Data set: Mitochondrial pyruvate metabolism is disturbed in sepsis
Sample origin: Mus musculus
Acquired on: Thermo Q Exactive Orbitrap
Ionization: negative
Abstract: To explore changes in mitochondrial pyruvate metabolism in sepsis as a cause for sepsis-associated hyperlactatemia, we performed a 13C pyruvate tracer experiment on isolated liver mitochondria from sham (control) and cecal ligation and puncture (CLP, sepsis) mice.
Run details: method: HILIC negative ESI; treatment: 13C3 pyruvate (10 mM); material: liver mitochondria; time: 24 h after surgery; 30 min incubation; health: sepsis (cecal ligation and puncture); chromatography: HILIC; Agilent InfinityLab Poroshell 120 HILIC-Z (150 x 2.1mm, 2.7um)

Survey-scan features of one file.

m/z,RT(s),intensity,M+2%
130.944,2064,1.1e7,-
116.928,2064,4.9e6,-
155.002,2065,1.9e6,-
94.981,2065,7.3e5,-
186.973,2065,5.0e5,-
223.019,2066,4.2e6,-
99.009,2066,8.7e5,-
147.030,2066,5.6e5,-
318.227,2066,5.0e5,-
156.012,2066,2.9e6,-
302.232,2066,5.3e5,-
87.045,2070,1.3e7,-
116.928,2070,4.7e6,-
113.022,2070,4.1e6,-
157.012,2070,5.6e5,-
99.006,2071,1.3e6,-
169.012,2071,7.6e5,-
204.970,2071,5.6e5,-
183.027,2071,5.1e5,-
130.944,2071,9.8e6,-
161.045,2071,6.3e6,-
185.043,2071,1.1e6,-
166.994,2072,4.9e5,-
317.019,2074,8.1e5,-
141.014,2074,7.9e5,-
235.017,2074,7.4e5,-
127.001,2075,1.1e7,-
169.048,2075,3.7e6,-
181.009,2075,2.5e6,-
303.003,2075,1.3e6,-
251.050,2075,1.3e6,-
246.980,2075,8.8e5,-
116.972,2075,8.5e5,-
385.006,2075,5.4e5,-
277.027,2075,1.4e6,-
248.996,2075,1.2e6,-
87.045,2076,1.3e7,-
330.998,2076,1.3e6,-
127.001,2077,1.2e7,-
263.011,2077,5.1e6,-
345.013,2077,4.6e6,-
210.999,2077,9.1e5,-
359.029,2077,4.8e5,-
485.023,2077,9.3e5,-
413.001,2077,7.2e5,-
115.921,2079,1.5e7,-
127.001,2079,1.1e7,-
209.004,2079,2.8e6,-
455.012,2079,1.4e6,-
567.027,2079,7.3e5,-
415.056,2079,5.8e5,-
649.030,2079,4.7e5,-
387.024,2080,1.4e7,-
469.028,2080,5.7e6,3
427.018,2080,1.9e6,-
333.052,2080,9.6e5,-
509.022,2080,6.3e5,-
715.037,2080,5.1e5,-
551.032,2081,2.3e6,-
633.035,2081,9.5e5,-
537.016,2081,7.2e5,-
161.045,2082,6.3e6,-
291.006,2082,4.3e6,-
373.009,2082,3.0e6,-
388.027,2082,1.5e6,-
127.996,2082,5.2e5,-
306.025,2082,2.3e6,-
87.045,2083,1.1e7,-
127.001,2087,9.0e6,-
161.045,2087,6.0e6,-
161.045,2090,6.3e6,-
87.045,2090,1.0e7,-
320.995,2094,5.8e5,-
115.921,2094,1.6e7,-
130.944,2094,7.6e6,-
299.004,2094,1.2e6,-
462.088,2095,1.1e6,-
447.033,2095,7.6e5,-
234.975,2097,4.7e6,-
283.027,2098,4.7e6,-
365.030,2098,1.6e6,16
285.025,2098,7.1e5,-
87.045,2099,9.8e6,-
161.045,2099,6.8e6,-
156.991,2099,2.1e6,-
284.028,2100,4.7e5,-
399.978,2101,5.7e5,-
130.944,2102,7.8e6,-
202.026,2102,2.6e6,-
113.024,2103,2.2e6,-
116.921,2103,2.0e6,-
187.010,2103,1.4e6,-
381.007,2104,1.0e6,-
130.944,2105,7.4e6,-
173.104,2105,4.7e5,-
269.012,2106,6.9e5,20
398.980,2108,5.0e5,-
299.004,2110,3.9e6,-
189.008,2110,6.2e5,-
359.012,2110,5.6e5,-
